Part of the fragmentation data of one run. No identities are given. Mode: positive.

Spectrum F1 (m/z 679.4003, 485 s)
[
	99.0814 (29)
	117.0931 (75)
	157.1248 (33)
	159.1274 (29)
	177.0800 (29)
	179.8624 (28)
	183.0565 (39)
	189.1183 (29)
	229.0306 (25)
	231.1671 (25)
	233.1739 (28)
	235.0311 (33)
	309.2358 (52)
	338.2317 (27)
	347.2682 (28)
	353.2471 (25)
	365.1402 (100)
	383.2382 (35)
	385.1680 (30)
	437.2343 (35)
	450.1737 (27)
	489.4067 (33)
	608.4017 (27)
	676.3728 (25)
	676.4387 (24)
	677.2742 (30)
	677.3475 (26)
	677.3824 (80)
]

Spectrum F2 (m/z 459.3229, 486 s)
[
	79.0523 (12)
	95.0879 (21)
	113.0928 (12)
	177.1604 (14)
	179.1623 (14)
	197.1242 (10)
	205.1696 (14)
	217.1735 (11)
	225.0455 (11)
	225.1409 (11)
	235.1984 (15)
	245.2092 (11)
	259.2422 (11)
	314.2319 (16)
	337.2726 (12)
	355.3249 (13)
	421.3471 (16)
	423.3558 (20)
	439.3185 (11)
	439.3586 (46)
	440.3495 (12)
	440.5260 (11)
	441.3779 (27)
	443.3296 (12)
	456.3546 (16)
	457.2810 (14)
	457.3700 (36)
	459.3192 (100)
]

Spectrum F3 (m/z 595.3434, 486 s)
[
	113.0567 (5)
	122.1000 (6)
	130.1059 (4)
	137.0733 (6)
	175.1318 (7)
	191.0988 (4)
	204.0194 (6)
	205.1286 (5)
	219.1024 (5)
	221.1528 (5)
	259.1775 (4)
	265.1755 (5)
	277.2147 (5)
	291.1926 (7)
	309.1382 (5)
	313.2630 (5)
	331.3042 (5)
	386.2319 (5)
	395.2448 (4)
	411.1374 (4)
	539.2785 (8)
	540.2848 (4)
	559.4460 (4)
	559.4758 (4)
	563.3623 (5)
	592.4556 (8)
	593.4376 (4)
	595.3427 (100)
]

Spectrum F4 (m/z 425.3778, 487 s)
[
	109.0993 (16)
	123.1183 (18)
	136.1178 (21)
	175.1101 (23)
	180.9906 (97)
	183.1086 (17)
	187.1369 (26)
	189.1748 (16)
	193.1546 (16)
	196.1843 (16)
	199.0059 (19)
	199.1457 (17)
	202.0846 (16)
	217.1364 (17)
	227.1704 (16)
	229.1905 (17)
	237.0471 (18)
	261.1796 (18)
	267.1789 (16)
	270.2369 (20)
	271.1626 (16)
	271.2086 (19)
	285.2518 (18)
	407.3652 (49)
	408.3922 (16)
	423.1915 (19)
	423.3321 (62)
	423.3653 (100)
]

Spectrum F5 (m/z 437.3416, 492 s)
[
	121.0991 (31)
	149.0660 (17)
	154.0898 (4)
	163.0730 (4)
	173.1379 (9)
	177.1263 (20)
	179.1800 (15)
	183.0982 (19)
	194.0729 (14)
	199.1499 (10)
	211.1182 (12)
	243.2127 (11)
	245.1380 (12)
	259.0970 (5)
	276.1998 (19)
	282.2858 (10)
	381.3201 (5)
	390.4223 (13)
	402.3241 (9)
	410.3195 (5)
	419.3241 (12)
	420.3543 (14)
	421.3960 (7)
	422.3551 (8)
	435.2687 (7)
	437.3429 (100)
]

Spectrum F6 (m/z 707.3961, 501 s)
[
	99.0796 (34)
	108.0885 (12)
	115.0728 (41)
	117.0915 (67)
	163.0715 (12)
	165.0124 (11)
	175.1036 (13)
	175.1328 (100)
	176.1406 (26)
	231.1586 (21)
	233.1734 (82)
	234.1655 (11)
	242.1915 (13)
	287.0295 (34)
	291.2186 (12)
	309.2250 (14)
	333.0375 (35)
	365.1025 (12)
	367.2393 (13)
	425.3127 (19)
	483.3517 (25)
	484.3771 (12)
	542.4793 (12)
	575.2935 (19)
	649.3155 (11)
	651.3190 (19)
	704.4827 (11)
	705.4557 (18)
]

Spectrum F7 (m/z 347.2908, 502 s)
[
	151.0653 (14)
	178.9727 (5)
	215.1789 (23)
	225.2538 (11)
	255.2128 (8)
	313.1827 (14)
	347.2874 (100)
]

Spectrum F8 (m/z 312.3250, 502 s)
[
	121.1243 (3)
	133.1076 (8)
	143.1162 (11)
	149.0502 (4)
	165.1213 (13)
	181.1548 (10)
	187.1358 (6)
	293.1816 (9)
	295.2311 (7)
	310.2277 (6)
	312.3261 (100)
]

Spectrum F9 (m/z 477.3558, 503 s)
[
	81.0700 (74)
	95.0898 (52)
	107.0896 (60)
	119.0714 (67)
	125.0912 (60)
	143.1083 (53)
	165.1248 (54)
	177.0930 (49)
	177.1649 (62)
	183.1737 (61)
	214.1621 (60)
	223.1394 (67)
	229.1638 (61)
	231.1667 (54)
	252.0948 (59)
	302.2562 (74)
	311.2569 (51)
	335.2406 (56)
	403.2990 (73)
	421.3470 (76)
	425.3699 (87)
	427.3082 (54)
	443.3623 (88)
	443.3909 (100)
	457.3672 (81)
	459.4064 (73)
	475.2884 (63)
	475.3611 (53)
]

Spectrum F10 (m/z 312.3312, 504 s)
[
	149.0539 (20)
	155.1107 (29)
	175.1133 (25)
	176.1380 (31)
	185.0421 (8)
	194.0966 (22)
	212.9709 (21)
	236.9778 (5)
	270.0449 (13)
	293.2197 (30)
	294.1808 (23)
	312.3305 (100)
]

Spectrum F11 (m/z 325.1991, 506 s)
[
	93.0699 (7)
	111.1005 (1)
	167.0675 (4)
	213.0594 (10)
	227.1866 (5)
	233.2201 (8)
	269.1400 (6)
	307.2667 (5)
	309.2503 (5)
	323.1212 (5)
	323.2167 (5)
	323.3276 (8)
	325.1964 (100)
]

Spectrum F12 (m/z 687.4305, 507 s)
[
	179.0320 (19)
	207.0273 (22)
	221.0089 (12)
	222.9930 (9)
	223.0233 (22)
	225.0431 (18)
	249.0000 (8)
	251.0198 (18)
	267.0066 (11)
	269.0318 (9)
	294.9760 (6)
	297.0243 (100)
	298.0353 (10)
	315.0334 (52)
	353.0857 (10)
	369.0769 (8)
	371.0960 (31)
	427.1059 (10)
	427.1631 (34)
	428.1714 (7)
	481.1991 (7)
	483.2242 (34)
	537.2738 (8)
	557.2955 (12)
	558.3041 (7)
	613.3521 (58)
	614.3669 (14)
	687.4393 (7)
]

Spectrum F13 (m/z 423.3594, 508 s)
[
	95.0882 (43)
	107.0843 (30)
	110.1024 (23)
	121.1007 (39)
	123.1200 (48)
	147.1119 (38)
	161.1317 (26)
	176.1446 (23)
	177.1506 (31)
	180.9884 (80)
	198.9959 (23)
	203.1658 (25)
	219.1883 (31)
	237.0495 (33)
	253.1793 (24)
	253.2014 (23)
	259.2072 (37)
	270.2339 (31)
	283.2093 (29)
	285.2528 (25)
	327.2657 (84)
	328.2743 (46)
	353.2159 (25)
	353.2958 (26)
	363.1723 (24)
	403.3734 (22)
	421.3419 (61)
	423.3571 (100)
]

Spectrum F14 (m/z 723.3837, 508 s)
[
	115.0766 (22)
	185.1174 (20)
	215.1566 (23)
	309.1142 (21)
	312.0424 (27)
	337.1024 (24)
	363.1432 (20)
	365.1864 (25)
	395.1470 (26)
	409.1536 (39)
	429.2340 (20)
	443.0829 (20)
	445.2959 (20)
	448.3207 (20)
	465.1841 (28)
	465.2175 (35)
	499.1565 (20)
	521.2815 (45)
	531.3517 (27)
	555.2004 (37)
	556.2174 (21)
	611.2468 (56)
	630.4251 (22)
	663.4641 (25)
	667.2306 (29)
	667.3187 (100)
	721.4049 (45)
	721.5043 (22)
]

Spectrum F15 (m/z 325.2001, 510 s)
[
	149.0416 (1)
	171.0724 (2)
	171.1028 (3)
	183.9802 (2)
	211.1386 (3)
	226.1397 (2)
	267.1141 (2)
	269.1430 (2)
	289.1780 (6)
	325.1994 (100)
]

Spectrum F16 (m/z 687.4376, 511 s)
[
	115.0756 (32)
	177.0297 (29)
	184.0297 (43)
	187.1378 (26)
	196.0326 (27)
	207.0279 (50)
	243.1667 (50)
	251.0175 (33)
	279.0136 (32)
	290.2497 (32)
	297.0023 (37)
	297.0228 (65)
	298.0325 (27)
	313.2107 (36)
	315.0051 (49)
	315.0371 (97)
	371.0955 (96)
	427.1645 (29)
	483.1858 (45)
	483.2119 (100)
	484.2090 (29)
	557.2983 (41)
	558.2831 (27)
	612.3499 (28)
	613.3593 (70)
	614.3635 (66)
	685.4366 (35)
	685.5159 (33)
]

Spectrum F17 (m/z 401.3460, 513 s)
[
	109.1004 (16)
	125.0632 (19)
	133.0990 (15)
	145.1087 (18)
	151.0832 (17)
	153.1362 (17)
	163.1371 (19)
	163.1568 (27)
	165.1589 (22)
	177.1625 (14)
	179.1740 (24)
	184.0730 (9)
	245.1870 (10)
	259.1969 (16)
	275.2434 (13)
	275.2741 (71)
	277.2293 (15)
	285.1950 (13)
	289.2432 (15)
	291.2823 (15)
	315.2660 (11)
	319.2643 (17)
	371.2318 (17)
	383.3087 (11)
	399.2563 (20)
	399.3135 (39)
	399.3609 (18)
	401.3406 (100)
]

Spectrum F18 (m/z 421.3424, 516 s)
[
	125.0604 (13)
	133.0902 (12)
	147.0966 (20)
	151.0850 (13)
	162.9717 (17)
	167.0951 (15)
	174.1401 (16)
	175.1435 (13)
	180.9936 (31)
	187.1508 (17)
	192.1519 (13)
	199.1492 (30)
	201.1630 (13)
	205.2012 (14)
	213.1262 (16)
	217.1235 (14)
	217.1647 (33)
	217.1965 (17)
	237.0460 (13)
	243.1733 (15)
	274.1670 (16)
	293.0995 (18)
	339.2575 (17)
	349.1895 (23)
	360.3056 (15)
	403.3545 (24)
	419.3315 (16)
	421.3481 (100)
]

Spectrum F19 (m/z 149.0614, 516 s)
[
	105.0378 (16)
	106.0269 (14)
	138.2104 (5)
	149.0620 (100)
]

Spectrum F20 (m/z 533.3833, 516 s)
[
	94.9066 (4)
	95.0787 (13)
	114.0995 (8)
	147.1136 (14)
	149.0567 (9)
	149.1355 (16)
	181.1226 (13)
	186.1181 (10)
	201.1212 (12)
	211.1705 (14)
	243.1737 (11)
	247.1359 (11)
	251.1955 (6)
	259.1151 (13)
	277.1091 (8)
	279.1853 (12)
	305.2143 (11)
	321.1070 (11)
	325.1916 (31)
	331.2175 (15)
	393.2008 (6)
	471.3307 (12)
	498.4612 (7)
	515.3231 (8)
	531.3194 (8)
	531.3643 (33)
	531.4514 (8)
	533.3845 (100)
]

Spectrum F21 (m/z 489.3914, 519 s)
[
	143.0951 (6)
	189.1684 (9)
	227.1589 (8)
	227.1834 (10)
	231.1350 (8)
	233.1307 (10)
	233.1626 (6)
	234.1379 (7)
	234.2165 (8)
	235.1531 (6)
	245.1374 (11)
	261.1212 (7)
	293.1997 (8)
	309.1637 (9)
	313.2450 (5)
	337.2786 (6)
	361.2399 (6)
	363.2349 (6)
	375.1960 (4)
	382.3475 (5)
	405.4208 (5)
	448.2747 (4)
	452.3349 (8)
	486.3665 (4)
	487.3274 (8)
	487.3665 (20)
	487.4048 (17)
	489.3899 (100)
]

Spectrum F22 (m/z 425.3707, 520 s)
[
	93.0720 (52)
	95.0843 (97)
	97.1044 (36)
	107.0850 (40)
	109.0895 (52)
	111.1151 (63)
	123.1152 (98)
	147.1190 (46)
	149.1352 (52)
	161.1228 (40)
	163.1387 (48)
	171.0830 (39)
	173.1277 (59)
	177.1673 (100)
	180.9895 (93)
	185.1298 (35)
	191.1861 (42)
	192.1674 (35)
	218.1687 (37)
	237.0514 (43)
	259.2388 (50)
	293.1179 (38)
	315.2746 (47)
	343.2947 (48)
	349.1826 (41)
	365.1400 (39)
	409.3810 (66)
	423.3380 (49)
]

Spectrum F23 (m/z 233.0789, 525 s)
[
	164.0897 (83)
	176.0956 (100)
]

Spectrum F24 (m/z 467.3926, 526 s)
[
	97.0976 (100)
	98.9474 (34)
	133.0931 (53)
	137.1213 (24)
	161.0979 (56)
	170.0869 (48)
	175.1113 (52)
	177.1265 (36)
	191.1425 (35)
	193.1552 (55)
	195.1112 (59)
	195.1350 (88)
	197.1520 (35)
	205.1901 (50)
	237.2296 (38)
	267.2031 (72)
	283.1535 (52)
	293.2914 (37)
	317.2684 (28)
	425.3059 (38)
	429.3543 (54)
	447.3621 (31)
	447.4062 (71)
	448.3647 (23)
	461.2542 (42)
	464.3580 (28)
	465.2842 (21)
	465.3744 (79)
]

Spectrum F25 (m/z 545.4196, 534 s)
[
	155.1048 (18)
	161.1328 (15)
	175.1507 (16)
	189.1618 (27)
	222.0876 (27)
	232.0760 (17)
	233.1973 (13)
	243.1762 (16)
	245.2223 (17)
	251.1416 (19)
	261.1501 (100)
	262.1538 (51)
	273.1702 (25)
	289.1867 (41)
	290.9425 (24)
	309.2579 (17)
	337.0901 (16)
	407.4001 (13)
	422.3510 (16)
	423.2240 (13)
	423.2957 (13)
	447.4135 (21)
	461.3638 (21)
	488.4103 (15)
	505.3535 (14)
	527.4514 (21)
	542.3938 (16)
	543.3092 (12)
]

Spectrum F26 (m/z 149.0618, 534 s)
[
	106.0367 (8)
	149.0612 (100)
]

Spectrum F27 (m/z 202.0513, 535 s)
[
	106.9562 (8)
	146.1424 (8)
	147.1172 (18)
	185.1131 (18)
	202.0482 (100)
]

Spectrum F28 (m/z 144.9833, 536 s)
[
	121.9664 (63)
	123.9624 (13)
	144.9812 (100)
]

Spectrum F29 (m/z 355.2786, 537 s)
[
	97.1043 (14)
	169.1004 (8)
	173.1394 (9)
	187.0894 (15)
	269.2190 (9)
	296.2842 (13)
	314.0580 (7)
	321.2278 (8)
	338.1695 (9)
	340.3525 (12)
	353.2702 (14)
	353.3101 (5)
	355.2778 (100)
]

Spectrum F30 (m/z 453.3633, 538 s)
[
	82.9913 (26)
	95.0887 (47)
	99.0823 (23)
	109.1033 (29)
	119.0146 (26)
	138.1221 (21)
	151.1462 (22)
	159.1197 (31)
	173.1049 (25)
	175.1227 (26)
	179.1738 (28)
	189.1622 (30)
	191.1514 (28)
	192.1788 (29)
	201.1714 (45)
	203.1772 (100)
	215.1820 (60)
	235.1464 (28)
	245.2278 (27)
	255.1905 (31)
	257.2105 (26)
	264.1897 (25)
	265.1443 (32)
	393.3459 (76)
	394.3646 (30)
	421.3467 (22)
	451.3523 (25)
	451.4046 (22)
]

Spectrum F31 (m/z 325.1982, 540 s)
[
	100.0803 (4)
	153.0364 (11)
	238.2355 (12)
	267.1549 (8)
	272.2101 (9)
	309.1924 (3)
	323.2826 (11)
	325.1978 (100)
]

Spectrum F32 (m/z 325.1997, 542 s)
[
	98.0844 (10)
	123.1186 (10)
	156.9863 (9)
	169.9580 (6)
	177.0768 (7)
	186.2112 (8)
	209.1392 (11)
	224.0963 (11)
	239.1279 (8)
	269.1098 (6)
	302.9468 (3)
	325.1959 (100)
]

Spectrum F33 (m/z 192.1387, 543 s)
[
	122.1037 (38)
	138.0935 (22)
	147.0991 (8)
	192.1420 (100)
]

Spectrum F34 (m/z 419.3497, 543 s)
[
	141.0911 (18)
	153.0396 (14)
	153.0647 (17)
	155.1145 (22)
	193.1898 (11)
	194.1128 (11)
	209.1269 (11)
	223.1271 (14)
	234.0882 (11)
	237.1395 (12)
	239.1557 (17)
	248.2036 (15)
	253.1859 (15)
	255.1572 (8)
	255.2230 (9)
	261.1494 (16)
	290.2054 (15)
	295.2361 (9)
	345.2031 (10)
	367.9520 (11)
	381.3175 (11)
	381.3747 (17)
	399.3742 (15)
	417.3312 (32)
	419.3467 (100)
]

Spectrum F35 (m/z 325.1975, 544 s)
[
	107.0909 (100)
	160.8763 (33)
	173.1379 (51)
	201.1317 (58)
	226.9433 (50)
	270.1349 (57)
	289.2517 (25)
	290.1767 (51)
	309.1702 (31)
	309.1977 (49)
	323.2361 (69)
]

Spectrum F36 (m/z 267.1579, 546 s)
[
	178.1259 (22)
	209.1149 (13)
	232.0995 (10)
	249.1500 (21)
	249.1970 (15)
	250.1579 (10)
	267.1608 (100)
]

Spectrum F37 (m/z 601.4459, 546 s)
[
	107.0835 (14)
	124.0870 (22)
	139.1143 (7)
	140.1039 (7)
	149.0892 (8)
	163.1222 (8)
	165.0940 (7)
	181.0825 (9)
	201.1302 (7)
	225.1601 (7)
	227.1894 (8)
	230.1579 (7)
	235.1077 (6)
	261.0933 (7)
	317.0960 (7)
	317.1732 (100)
	318.1327 (9)
	318.1774 (14)
	345.2231 (7)
	365.1309 (10)
	411.3396 (9)
	411.3744 (12)
	412.3660 (17)
	455.1386 (8)
	480.3661 (7)
	599.3851 (8)
	599.4396 (13)
	601.4409 (40)
]

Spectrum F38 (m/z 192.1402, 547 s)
[
	99.0456 (11)
	105.0718 (32)
	106.0714 (14)
	122.0966 (21)
	157.1065 (8)
	175.1047 (12)
	192.1420 (100)
]

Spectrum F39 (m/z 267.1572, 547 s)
[
	159.1127 (19)
	163.1209 (21)
	183.7953 (6)
	205.1169 (19)
	209.1254 (15)
	231.1404 (4)
	249.1483 (24)
	251.2024 (15)
	267.1535 (100)
]

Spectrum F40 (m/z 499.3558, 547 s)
[
	97.1016 (91)
	133.0902 (100)
	180.1477 (84)
	181.1582 (52)
	186.0973 (65)
	191.0262 (42)
	205.1124 (35)
	215.1143 (90)
	239.0715 (67)
	243.0975 (97)
	243.1173 (71)
	243.1431 (57)
	254.1943 (99)
	269.1769 (78)
	289.2778 (16)
	307.2612 (70)
	311.0726 (32)
	321.2092 (48)
	326.3022 (33)
	369.0498 (20)
	436.3640 (55)
	447.2585 (74)
	463.4495 (61)
	482.2643 (52)
	495.3893 (28)
	497.3327 (45)
	497.3922 (38)
	497.4471 (64)
]

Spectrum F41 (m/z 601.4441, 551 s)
[
	149.0607 (6)
	149.0928 (7)
	157.1069 (6)
	162.0987 (8)
	177.1122 (8)
	179.1083 (8)
	180.0967 (7)
	195.0931 (7)
	235.0897 (11)
	252.2031 (8)
	277.1885 (6)
	279.1978 (6)
	317.1109 (7)
	317.1759 (89)
	318.1617 (11)
	319.1902 (9)
	320.1990 (8)
	345.1919 (7)
	365.1349 (13)
	411.2931 (9)
	411.3530 (76)
	412.3631 (28)
	584.4944 (6)
	598.4492 (10)
	599.3881 (7)
	599.4244 (9)
	599.4761 (12)
	601.4432 (100)
]

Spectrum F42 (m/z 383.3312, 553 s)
[
	110.0803 (10)
	161.1320 (9)
	163.1173 (8)
	173.1292 (8)
	189.1359 (12)
	191.1699 (7)
	215.1816 (10)
	217.1780 (8)
	229.1561 (12)
	247.2366 (9)
	255.2345 (13)
	264.3326 (2)
	285.8676 (6)
	289.2054 (6)
	319.2972 (9)
	326.0117 (8)
	328.2788 (9)
	329.2140 (6)
	339.3317 (12)
	341.1585 (7)
	381.1585 (8)
	381.2396 (16)
	381.2975 (19)
	381.3566 (13)
	383.3283 (100)
]

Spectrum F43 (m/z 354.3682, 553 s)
[
	88.0743 (12)
	233.2119 (3)
	240.1396 (10)
	310.0797 (5)
	343.7452 (8)
	352.2502 (7)
	354.3660 (100)
]

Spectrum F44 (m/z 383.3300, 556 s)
[
	105.0481 (2)
	123.0551 (3)
	145.0812 (3)
	145.1061 (4)
	147.0469 (3)
	157.1094 (3)
	175.0149 (2)
	186.1337 (2)
	188.1526 (3)
	193.1031 (3)
	193.1718 (3)
	202.1170 (2)
	203.1308 (3)
	204.1359 (2)
	205.2003 (3)
	213.0159 (4)
	234.1012 (3)
	239.1776 (3)
	247.2365 (15)
	263.2289 (2)
	339.3495 (3)
	341.2679 (3)
	352.0966 (3)
	361.0085 (2)
	365.7320 (3)
	381.3039 (3)
	381.3602 (4)
	383.3311 (100)
]

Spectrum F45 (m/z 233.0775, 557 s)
[
	160.0852 (100)
]

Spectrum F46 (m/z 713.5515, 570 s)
[
	117.0929 (4)
	155.0796 (5)
	161.1341 (7)
	174.1474 (7)
	175.1479 (7)
	182.0636 (5)
	211.1549 (4)
	217.1851 (5)
	219.2315 (5)
	227.2016 (18)
	240.1405 (5)
	263.1521 (6)
	300.2844 (5)
	335.2174 (5)
	363.2558 (9)
	380.2837 (6)
	389.2560 (4)
	429.2432 (4)
	457.2944 (5)
	480.2947 (5)
	513.3871 (8)
	571.5037 (5)
	574.4776 (5)
	575.6337 (4)
	694.4257 (4)
	710.5677 (18)
	711.5009 (8)
	713.5482 (100)
]

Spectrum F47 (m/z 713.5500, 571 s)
[
	95.0858 (6)
	118.0872 (7)
	134.1064 (9)
	139.1192 (7)
	157.1225 (9)
	187.1013 (6)
	198.1205 (9)
	227.2014 (16)
	239.1810 (7)
	254.1619 (6)
	260.2437 (12)
	280.2122 (8)
	281.2234 (8)
	329.2160 (6)
	335.2046 (11)
	338.1091 (6)
	341.1185 (8)
	381.1280 (6)
	397.0375 (6)
	503.4069 (6)
	680.4590 (9)
	696.9807 (6)
	709.5936 (8)
	710.4568 (6)
	710.6520 (11)
	711.4871 (7)
	711.5604 (12)
	713.5393 (100)
]

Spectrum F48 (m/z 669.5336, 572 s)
[
	120.0903 (3)
	125.1225 (3)
	149.1148 (2)
	167.1060 (3)
	227.1935 (5)
	228.1632 (4)
	235.1288 (3)
	245.1947 (2)
	265.2230 (2)
	280.2367 (3)
	281.2916 (2)
	305.2055 (2)
	325.1968 (3)
	351.2179 (2)
	357.1747 (2)
	365.1399 (7)
	367.1430 (2)
	374.1856 (2)
	387.2524 (7)
	411.2326 (2)
	424.3310 (2)
	429.0905 (3)
	429.3033 (2)
	461.7780 (2)
	627.4510 (2)
	635.5806 (2)
	666.5909 (4)
	669.5255 (100)
]

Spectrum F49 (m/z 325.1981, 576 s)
[
	124.1284 (14)
	309.1904 (13)
	325.1966 (100)
]

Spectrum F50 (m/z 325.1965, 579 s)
[
	323.1281 (11)
	323.1911 (26)
	325.1983 (100)
]

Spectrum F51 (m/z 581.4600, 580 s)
[
	95.0833 (37)
	161.1231 (53)
	171.1151 (55)
	181.1528 (32)
	193.1599 (34)
	206.1881 (45)
	209.1117 (32)
	209.1615 (29)
	227.2061 (49)
	228.2113 (32)
	262.2365 (38)
	263.2183 (33)
	263.2551 (100)
	267.1208 (32)
	267.1656 (42)
	277.2155 (26)
	293.1890 (28)
	396.3492 (34)
	399.3185 (27)
	411.3746 (29)
	527.4916 (38)
	544.4953 (38)
	548.3081 (26)
	560.4109 (38)
	562.4036 (29)
	562.5143 (63)
	579.3297 (32)
	579.5259 (32)
]

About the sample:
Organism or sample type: Homo sapiens
Acquired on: maXis
Run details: method: reverse phase C18, positive ESI, maXis II; extract: 80% methanol; material: skin swab; clinical group: deceased; treatment: decomposition of donor body outdoors
Study: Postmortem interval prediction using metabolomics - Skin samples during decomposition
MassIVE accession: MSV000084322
